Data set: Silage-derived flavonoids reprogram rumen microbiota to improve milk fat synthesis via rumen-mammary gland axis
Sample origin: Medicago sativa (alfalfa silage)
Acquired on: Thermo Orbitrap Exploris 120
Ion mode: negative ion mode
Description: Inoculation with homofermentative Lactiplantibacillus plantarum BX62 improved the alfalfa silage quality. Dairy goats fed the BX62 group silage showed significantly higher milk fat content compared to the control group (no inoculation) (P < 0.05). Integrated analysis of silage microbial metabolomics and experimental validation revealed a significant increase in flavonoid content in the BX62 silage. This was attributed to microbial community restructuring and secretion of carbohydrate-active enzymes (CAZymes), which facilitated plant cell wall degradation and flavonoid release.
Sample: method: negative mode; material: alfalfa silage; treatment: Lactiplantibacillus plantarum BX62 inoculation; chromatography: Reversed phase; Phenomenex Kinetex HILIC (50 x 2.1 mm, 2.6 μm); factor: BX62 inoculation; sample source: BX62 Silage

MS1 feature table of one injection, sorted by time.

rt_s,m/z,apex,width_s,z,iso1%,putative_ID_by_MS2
194,559.2560,8.9e6,4,2,60,
195,121.0290,4.6e8,3,1,8,
195,521.1282,3.3e8,3,1,27,C24H25O13-
195,179.0342,2.7e7,2,1,11,C9H7O4-
195,229.1436,4.2e7,3,1,14,
195,248.1316,1.2e7,3,1,12,C11H22NO3S-
195,809.3000,8.7e6,5,1,43,
195,193.0498,1.2e7,2,1,9,
196,591.1335,1.4e8,3,1,30,C27H28O15 [M-H]-
196,258.0916,8.9e6,4,2,34,
196,295.0630,1.1e7,3,2,34,
196,89.0241,7.5e7,52,-,-,C3H5O3-
197,398.0734,7.7e7,6,2,43,
197,614.2489,2.9e7,3,1,39,
197,317.1958,1.2e7,3,1,18,C16H29O6-
197,797.1546,1.9e7,7,1,44,
197,411.1314,2.2e8,4,1,18,
197,401.1590,2.8e7,3,1,24,C22H25O7-
198,187.0968,1.7e8,3,1,9,Azelaic acid; C9H16O4 [M-H]-
198,231.1592,1.3e8,3,1,13,C12H23O4-
198,501.1597,2.6e7,4,1,25,C22H29O13-
198,352.1751,3.8e7,3,1,20,
198,245.1384,3.1e7,3,1,13,C12H21O5-
199,537.1232,1.2e8,4,1,27,C24H25O14-
199,471.0842,4.9e7,6,2,47,
199,243.1228,1.7e8,3,1,12,
199,301.0342,4.5e7,3,1,14,
199,583.1998,2.0e7,4,1,30,
199,771.2118,3.7e7,4,1,38,C37H39O18-
199,479.0998,1.4e7,6,2,44,
199,209.0811,1.2e7,3,1,13,C11H13O4-
200,329.1594,3.3e7,4,1,18,C16H25O7-
200,173.1176,7.9e7,3,1,10,C9H17O3-
201,185.1176,2.3e7,3,1,12,C10H17O3-
201,343.2111,9.0e7,19,1,19,C18H31O6-
201,566.2640,8.2e6,3,2,60,
201,363.0740,1.2e8,5,1,15,C14H19O9S-
201,582.2770,3.6e7,3,2,61,
201,263.1279,1.3e7,3,1,18,
201,273.1697,1.2e7,7,1,15,
201,341.1955,1.0e7,17,1,20,C18H29O6-
202,598.2541,3.0e7,3,1,38,
202,641.2068,1.1e7,3,1,31,C29H37O16-
202,517.1911,5.7e7,3,1,26,C23H33O13-
202,536.2535,1.7e7,3,2,62,
202,533.1649,1.6e7,3,1,30,
203,551.2586,2.1e8,3,2,60,
203,1103.5243,1.3e7,3,2,84,
203,383.0681,2.8e7,5,2,41,
203,347.0758,1.5e7,3,1,18,C17H15O8-
203,413.0787,2.8e7,5,2,41,
203,463.2250,9.9e6,3,2,54,
204,478.2298,1.0e8,4,2,53,
204,589.2846,5.9e7,4,2,63,
204,231.1592,1.7e7,3,1,14,C12H23O4-
204,957.4668,1.1e7,3,1,51,
204,559.2742,9.3e6,4,2,61,
204,253.0495,1.2e7,3,1,16,
204,663.2272,9.5e6,4,1,36,
205,827.1651,9.7e6,5,1,39,
205,267.1228,1.3e8,3,1,15,C14H19O5-
205,574.2795,9.5e7,3,2,61,
205,121.0290,7.1e7,3,1,7,
205,193.0498,6.7e7,3,1,10,C10H9O4-
205,331.0448,4.0e7,4,1,17,
205,299.1852,1.7e7,4,1,17,C16H27O5-
205,229.1436,1.2e7,3,-,-,
205,427.1264,1.2e7,9,1,20,
205,516.2560,1.1e7,4,2,57,
205,1089.5453,1.0e7,3,1,62,
205,315.0498,4.0e8,3,1,18,
205,223.1331,4.2e7,3,1,13,C13H19O3-
205,329.0291,3.6e7,3,1,17,C16H9O8-
205,535.2534,9.5e6,2,-,-,
206,345.2268,3.1e7,15,1,20,C18H33O6-
206,285.0756,1.2e7,3,1,15,
206,225.1123,2.9e7,3,1,14,
206,667.2222,1.2e7,4,1,36,
206,245.1385,1.7e7,3,1,13,
207,301.0342,1.0e8,3,1,17,
207,399.1645,1.7e7,7,1,21,
207,582.2579,1.2e7,3,1,38,
207,501.2508,2.9e7,3,2,54,
207,269.1384,2.1e7,3,1,15,
207,333.1075,8.9e6,6,2,27,
207,299.0186,3.5e7,5,1,17,
207,601.0970,9.1e6,3,1,35,
207,943.4879,8.4e6,3,1,55,C47H75O19-
208,558.2665,2.1e7,3,2,57,
208,587.0812,1.7e7,3,1,32,
208,303.2165,1.5e7,4,1,16,C16H31O5-
208,411.1314,1.0e8,5,1,17,
208,629.2577,1.8e7,3,1,37,
208,697.1783,1.3e7,3,1,34,
208,493.2349,9.6e6,3,2,63,
209,285.0392,7.3e8,3,1,17,
209,571.0863,1.6e8,2,1,34,C30H19O12-
209,398.0733,3.4e7,4,2,46,
209,566.2823,1.0e7,3,2,59,
209,581.2871,1.1e8,3,2,63,
209,785.2266,1.6e7,3,1,41,
209,269.1747,1.3e7,3,1,14,C15H25O4-
209,207.0654,1.3e7,3,1,12,C11H11O4-
209,507.2430,9.9e6,3,-,-,C23H39O12-
209,283.0237,8.3e6,3,1,15,C15H7O6-
210,574.2586,1.4e7,3,2,60,
210,1103.5612,1.0e7,3,1,59,
210,341.0896,9.8e7,4,1,13,
210,227.1279,8.8e7,3,1,13,C12H19O4-
210,615.1122,2.9e7,2,1,35,
210,243.1227,2.0e7,4,1,14,C12H19O5-
210,513.1595,1.7e7,3,1,28,
210,797.1542,1.4e7,6,1,42,
210,73.2384,1.3e7,1,-,-,
210,508.2399,9.9e6,3,2,66,
211,229.1435,5.5e7,3,1,12,
211,722.1337,1.7e7,4,1,38,
211,559.2168,1.3e7,3,1,30,
211,329.0651,1.2e9,4,1,19,
211,659.1381,2.8e8,3,1,38,
211,695.1148,8.0e7,4,1,39,C34H28ClO14-
211,392.0605,2.0e7,4,1,22,C17H14NO10-
211,314.0416,1.1e7,3,-,-,
212,795.4145,1.8e7,3,1,48,C41H63O15-
212,397.2033,8.2e7,4,2,48,
212,201.1124,8.1e7,3,1,10,
212,149.0602,4.4e7,3,1,10,C9H9O2-
212,495.1888,3.2e7,4,1,26,
212,428.2220,9.2e6,4,2,49,
212,855.2112,8.9e6,4,1,51,
212,508.2587,2.5e7,4,2,56,
213,269.1384,3.4e7,3,1,16,C14H21O5-
213,413.1470,1.1e7,5,1,19,
213,384.2374,8.7e6,4,1,22,
213,675.1332,8.3e6,2,1,36,
213,271.0602,2.8e7,3,1,16,
214,345.0600,1.6e7,4,1,20,C17H13O8-
214,383.0680,1.1e7,5,2,41,
214,667.2232,2.1e7,5,1,33,
214,315.2165,8.2e6,2,1,19,
214,629.1279,4.0e7,3,1,38,
214,665.1045,1.3e7,2,1,40,
214,681.1440,1.2e7,4,1,36,
215,301.2007,2.0e7,8,1,19,
215,223.1330,1.2e7,3,1,16,C13H19O3-
215,299.0547,9.3e8,3,1,18,
215,267.1227,5.6e7,3,1,15,
215,517.1909,2.6e7,4,1,26,C23H33O13-
215,594.2581,1.3e7,4,2,62,
215,335.0313,9.5e6,3,1,19,
215,599.1173,1.5e8,3,1,35,
215,635.0939,4.0e7,3,1,35,
215,245.1384,2.0e7,3,1,14,C12H21O5-
215,284.0309,1.4e7,3,-,-,
215,362.0499,1.2e7,3,1,21,
215,679.2764,9.3e6,3,2,76,
215,255.1592,9.1e6,3,1,15,C14H23O4-
216,331.1174,1.3e7,3,1,18,
216,435.2295,1.1e7,4,1,18,
216,442.2430,8.3e6,4,1,25,C22H36NO8-
216,507.2506,2.3e7,4,2,57,
216,615.1123,2.2e7,2,1,36,
216,255.1227,9.8e6,5,1,11,C13H19O5-
216,315.0497,1.0e8,4,1,18,C16H11O7-
216,781.4352,1.4e7,3,1,47,
216,420.2241,1.2e7,3,2,46,
217,313.0341,1.5e7,3,-,-,C16H9O7-
217,413.2164,1.4e7,6,2,51,
217,273.1696,8.4e6,3,-,-,C14H25O5-
217,115.0759,5.5e7,2,1,7,
217,569.1069,1.6e7,2,1,34,
218,585.1018,2.3e7,2,1,35,
218,493.2347,1.9e7,5,2,60,
218,331.0446,1.8e7,3,1,9,
218,591.2424,9.8e6,4,2,77,
218,601.0966,9.7e6,3,1,39,
218,269.0443,1.2e9,3,1,16,
218,539.0965,4.8e7,3,1,35,
218,303.2163,2.2e7,7,1,20,C16H31O5-
218,771.2842,1.7e7,3,2,81,
218,763.2872,1.0e7,3,2,83,
219,285.0391,1.4e9,3,1,16,
219,555.0912,1.3e8,3,1,34,
219,283.0238,2.7e7,3,1,16,C15H7O6-
219,116.9280,1.4e7,94,-,-,
219,591.0680,1.1e7,3,1,34,
219,599.2401,1.0e7,4,2,76,
219,571.0861,1.0e8,3,1,33,
219,607.0622,9.5e6,3,1,31,
219,301.0341,3.9e7,3,1,16,
219,375.0738,3.8e7,4,1,18,C15H19O9S-
220,267.0289,2.8e7,3,1,14,
220,199.1331,2.1e7,6,1,12,C11H19O3-
220,698.2553,1.4e7,3,2,77,
220,706.2530,9.9e6,3,2,76,
220,845.4509,8.6e6,4,1,41,
220,827.4405,8.5e6,4,1,49,
220,563.2298,8.3e6,3,2,63,
220,211.1331,1.4e7,3,1,13,
221,420.2062,3.4e7,3,2,44,
222,427.2320,2.4e7,3,2,50,
222,795.4520,1.4e7,4,1,50,
223,435.2295,8.8e6,4,2,50,
223,655.4404,7.9e7,3,1,40,C36H63O10-
223,363.1928,3.8e7,4,1,19,
223,811.4458,9.4e6,7,1,47,
223,327.2162,7.3e8,4,1,20,
223,215.1280,3.2e7,3,1,12,C11H19O4-
223,390.2117,2.1e7,5,1,18,
224,377.1589,1.1e7,3,1,23,C20H25O7-
225,957.5031,2.9e7,4,1,53,
225,429.0811,3.1e7,5,1,23,C21H17O10-
225,201.1488,1.5e7,4,1,12,
226,497.2046,1.4e7,4,1,24,
226,495.1889,9.8e6,5,1,25,
226,470.2322,8.4e6,3,2,54,
226,343.0807,1.6e7,3,1,19,
226,964.4921,1.2e7,3,2,91,
226,624.2873,9.5e6,5,2,67,
227,323.1852,1.6e7,6,1,21,C18H27O5-
227,485.2375,9.1e7,4,2,54,
227,971.4820,5.1e7,3,1,63,
227,507.2505,9.0e6,5,2,53,
228,331.2477,3.0e7,3,1,20,
228,971.9837,2.3e7,3,2,142,
228,399.0705,1.9e8,5,1,22,C20H15O9-
228,227.1279,1.4e8,3,1,14,C12H19O4-
228,183.1382,4.1e7,3,1,12,
228,277.0342,1.7e7,5,1,13,C13H9O7-
228,269.0808,9.1e6,3,1,21,
229,619.3829,1.4e7,3,1,36,C35H55O9-
229,413.2161,1.2e7,5,2,46,
229,955.4873,9.8e6,4,-,-,
230,213.1487,1.4e8,3,1,13,
230,215.1279,2.5e7,3,1,13,
230,197.1175,1.2e7,3,1,12,
230,825.4248,3.0e7,4,1,51,
230,412.2086,1.7e7,4,2,48,
230,301.2008,1.7e7,3,1,18,C16H29O5-
230,657.4560,1.4e7,3,1,38,
230,199.1331,1.1e7,3,1,14,
231,329.2319,2.6e8,3,1,20,
231,665.3882,2.6e7,4,1,39,C36H57O11-
231,815.4768,1.9e7,4,1,50,
231,659.4715,1.8e7,3,1,38,
231,365.2083,1.7e7,3,1,19,
231,392.2274,8.2e6,3,1,16,
231,339.1796,3.6e7,4,2,39,
231,679.3673,1.3e7,4,1,38,C36H55O12-
231,811.4458,8.3e6,4,-,-,C42H67O15-
232,278.1386,2.2e7,3,1,18,C15H20NO4-
232,287.2216,1.0e8,3,1,18,C16H31O4-
232,669.4193,8.9e7,3,1,39,C36H61O11-
232,299.0548,1.7e7,3,1,16,
233,321.1697,8.8e6,3,1,22,C18H25O5-
233,707.3987,1.1e7,6,1,42,C38H59O12-
233,332.1902,5.4e7,6,2,42,
234,195.1382,1.6e7,3,1,14,C12H19O2-
234,229.1435,1.5e8,3,1,14,C12H21O4-
235,89.0240,6.9e7,7,-,-,C3H5O3-
235,239.1279,4.0e7,3,1,14,C13H19O4-
235,225.1487,2.7e7,3,1,16,C13H21O3-
235,223.1331,5.0e7,3,1,14,C13H19O3-
235,312.1229,1.2e7,3,1,19,C18H18NO4-
235,309.2060,6.5e7,7,1,21,
235,325.2009,2.4e7,24,-,-,C18H29O5-
235,521.2482,2.3e7,4,2,61,
235,499.2531,2.2e7,5,2,58,
236,307.1903,5.1e7,6,1,20,
236,403.3050,1.4e7,3,1,24,C22H43O6-
236,305.1747,2.3e7,3,1,19,C18H25O4-
236,957.5048,1.6e7,4,1,55,
236,440.3001,8.2e6,4,1,27,C24H42NO6-
237,329.2320,1.6e8,4,1,20,
237,215.1643,1.6e7,3,1,14,C12H23O3-
237,649.3935,1.3e7,4,1,38,
237,477.2221,1.3e7,4,2,52,
237,343.1053,9.4e6,4,1,12,
237,507.2324,3.8e7,4,2,57,
237,955.4496,1.1e7,3,1,52,
238,331.2479,2.3e7,4,1,21,
238,374.2896,1.3e7,4,1,24,C20H40NO5-
238,283.0601,8.3e6,3,1,16,
238,241.1435,3.2e7,3,1,14,C13H21O4-
238,548.2533,2.7e7,4,2,59,
238,433.2139,1.5e7,3,2,48,
239,311.2214,1.5e8,4,1,20,C18H31O4-
239,311.1856,4.7e7,3,1,19,
239,426.2244,1.5e7,5,2,53,
239,813.4611,1.4e7,4,1,44,
239,291.1954,1.4e7,4,1,19,C18H27O3-
239,401.2530,8.4e6,4,1,24,
239,667.4038,2.1e7,4,1,42,C36H59O11-
239,369.2267,1.6e7,4,1,21,C20H33O6-
240,243.0652,5.2e7,3,1,15,C14H11O4-
240,665.4252,1.1e7,3,1,41,C37H61O10-
241,89.0240,6.5e7,3,-,-,C3H5O3-
241,307.1904,6.2e7,3,1,19,C18H27O4-
241,289.1798,1.7e7,3,1,18,C18H25O3-
241,229.1436,1.6e7,3,1,12,C12H21O4-
241,811.4456,9.8e6,5,1,45,C42H67O15-
241,331.1826,8.6e6,4,2,43,
241,663.3729,3.2e7,4,1,40,C36H55O11-
242,536.2538,1.0e7,4,2,55,
242,315.1589,8.3e7,4,1,20,
243,89.0241,6.5e7,6,-,-,C3H5O3-
243,187.1332,1.1e7,3,1,11,
243,491.2195,8.3e6,5,1,20,
243,331.2479,2.7e7,3,1,21,
244,313.2373,6.4e7,3,1,20,C18H33O4-
244,281.0445,3.0e7,3,1,17,C16H9O5-
244,469.2245,1.3e7,4,2,54,
245,679.4405,2.4e7,3,1,41,C38H63O10-
245,655.3964,1.0e7,3,1,39,
246,649.3936,1.8e7,5,1,39,C36H57O10-
247,651.4090,1.3e7,7,1,40,C36H59O10-
247,484.2298,4.2e7,5,2,52,
247,487.3413,9.5e6,3,1,32,
247,239.1279,1.6e7,3,1,14,C13H19O4-
247,969.4666,1.0e7,3,1,51,
247,195.1382,8.4e6,3,1,13,C12H19O2-
248,396.1956,9.3e6,4,2,47,
248,415.2686,1.9e7,4,1,23,
248,305.1748,1.0e7,4,1,21,C18H25O4-
248,647.3780,8.8e6,5,1,39,C36H55O10-
249,553.4092,1.2e7,3,1,35,C32H57O7-
249,143.1071,1.4e7,3,1,8,
249,315.2528,1.3e7,3,1,21,
250,653.4245,8.7e7,4,1,39,
250,411.2008,3.2e7,5,2,49,
250,345.1824,3.0e7,10,1,19,
250,293.1747,2.7e7,3,1,16,
251,297.0393,3.0e7,3,1,16,
251,823.4093,2.2e7,5,1,48,
251,291.1954,1.4e7,4,1,18,C18H27O3-
251,309.2058,4.7e8,4,1,20,
251,89.0240,6.9e7,5,-,-,C3H5O3-
251,243.1592,1.5e7,3,1,16,C13H23O4-
251,369.1209,1.3e7,5,1,14,C14H25O9S-
251,619.4194,8.7e6,4,1,47,
252,311.2213,2.5e8,4,1,20,
252,663.3727,8.2e6,3,1,47,C36H55O11-
252,347.1978,1.7e7,4,1,20,
252,827.4406,1.2e7,7,1,48,C42H67O16-
252,413.2165,1.1e7,7,2,49,
254,325.2008,1.9e7,3,1,18,
254,649.3934,1.3e7,5,1,38,C36H57O10-
254,285.2060,1.0e7,5,1,17,
254,255.1592,1.0e7,6,1,14,C14H23O4-
254,528.2373,1.0e7,7,2,55,
255,89.0240,6.3e7,3,-,-,C3H5O3-
255,307.1904,9.8e7,3,1,20,C18H27O4-
256,313.2370,2.3e8,3,1,20,
256,349.2135,1.7e7,3,1,19,
256,651.4089,5.3e7,4,1,39,
258,315.2527,3.5e7,3,1,19,
258,939.4930,8.9e6,4,1,55,
259,911.4972,7.5e7,5,1,51,
259,947.4737,8.4e6,5,1,53,
259,330.1747,1.8e7,5,2,38,
259,661.3569,1.5e7,5,1,38,C36H53O11-
259,801.4322,1.1e7,3,2,86,
260,485.0741,8.4e7,5,1,23,C20H21O12S-
260,433.2579,1.1e7,3,1,30,C25H37O6-
260,941.5067,2.7e8,7,1,55,
260,977.4827,3.2e7,8,1,51,
260,257.1748,1.2e7,3,1,14,
260,104.6134,1.1e7,7,-,-,
261,157.1227,2.1e7,3,1,11,
262,287.2217,1.1e7,7,1,17,C16H31O4-
263,521.2662,2.5e7,7,2,64,
263,992.5236,1.8e7,6,2,113,
265,309.1332,1.7e7,6,1,17,
265,100.9332,1.3e7,33,-,-,
266,315.2527,8.3e7,3,1,20,
267,275.2005,1.3e8,3,1,19,
267,235.1693,3.8e7,3,1,15,
267,293.2106,1.6e9,3,1,20,
267,369.1207,1.7e8,6,1,15,
267,587.4294,1.1e8,3,1,39,
267,329.1874,5.5e7,3,1,20,
267,585.4139,1.4e7,4,1,38,
268,609.4113,9.0e6,3,1,40,
268,603.4245,1.8e7,3,1,43,
269,291.1956,2.7e8,5,1,19,C18H27O3-
269,100.9332,1.7e7,3,-,-,
269,310.2094,1.1e7,3,1,9,
269,345.1821,1.0e7,3,1,19,
270,89.0240,5.5e7,9,-,-,C3H5O3-
270,765.4402,1.2e7,4,1,45,
270,190.2576,1.1e7,2,1,11,
271,285.2061,1.8e7,2,1,16,
271,89.0240,5.1e7,4,-,-,C3H5O3-
273,795.4505,6.1e7,6,1,46,C42H67O14-
273,295.2262,1.3e9,4,1,20,C18H31O3-
273,591.4607,9.7e7,3,1,38,
273,331.2031,4.9e7,4,1,17,
273,265.1468,1.4e7,12,1,14,
273,392.2788,9.0e6,4,1,23,C23H38NO4-
274,1067.5386,2.4e7,6,1,63,C54H83O21-
